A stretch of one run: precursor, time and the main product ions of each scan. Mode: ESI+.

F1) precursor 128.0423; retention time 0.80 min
strong (>30%): 82.014 86.993 100.025 105.003
medium (5-30%): 110.009 118.035
weak (<5%): 110.032 123.014

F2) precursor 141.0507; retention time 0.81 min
strong (>30%): 101.026 119.019 137.030
medium (5-30%): 100.025 101.009 118.035 119.036 132.051
weak (<5%): 83.015 114.040

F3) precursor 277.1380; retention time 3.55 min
strong (>30%): 127.073 139.073 277.138
medium (5-30%): 151.073

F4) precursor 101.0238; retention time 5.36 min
strong (>30%): 73.029
medium (5-30%): 101.024
weak (<5%): 91.039

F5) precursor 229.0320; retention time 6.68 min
strong (>30%): 86.097 116.071
medium (5-30%): 70.066
weak (<5%): 229.032

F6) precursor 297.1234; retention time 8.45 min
strong (>30%): 185.071 279.113 297.121
medium (5-30%): 70.066 73.029 81.034 86.097 89.060 126.055 138.055 152.017 167.060 180.102 184.059 198.076 208.006 210.092 211.087 213.066 220.099 222.078 223.087 224.105 237.099 246.079 247.087 261.102 265.097

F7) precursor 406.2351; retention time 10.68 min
strong (>30%): 205.134 233.128
medium (5-30%): 105.069 120.045 148.039 149.071 165.066 177.066 219.113 261.123
weak (<5%): 86.095 98.095 106.072 108.043 121.064 122.059 191.118 263.081

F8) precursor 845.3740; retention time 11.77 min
strong (>30%): 403.126 435.154
medium (5-30%): 197.045 228.063 229.071 433.210 434.213 435.216
weak (<5%): 214.048

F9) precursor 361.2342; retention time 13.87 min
strong (>30%): 70.066 72.081 81.070 86.097 91.055 95.086 105.070 120.081 126.055 160.043 172.075 185.071 205.800 218.081 302.102 321.237 330.244

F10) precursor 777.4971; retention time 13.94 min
strong (>30%): 81.071 87.045 89.060 93.071 95.086 100.070 117.091 119.086 184.074 211.252 215.072 283.263 746.430

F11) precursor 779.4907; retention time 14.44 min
strong (>30%): 127.073 283.263
medium (5-30%): 83.061 217.096 241.185 618.846

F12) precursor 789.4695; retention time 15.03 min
strong (>30%): 71.086 87.045 89.060 95.086 108.086 115.075 117.091 138.158 153.932 181.951 242.979 283.262 544.052 708.090

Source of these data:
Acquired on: Q Exactive
Extract: methanol
Run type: medium control
Project: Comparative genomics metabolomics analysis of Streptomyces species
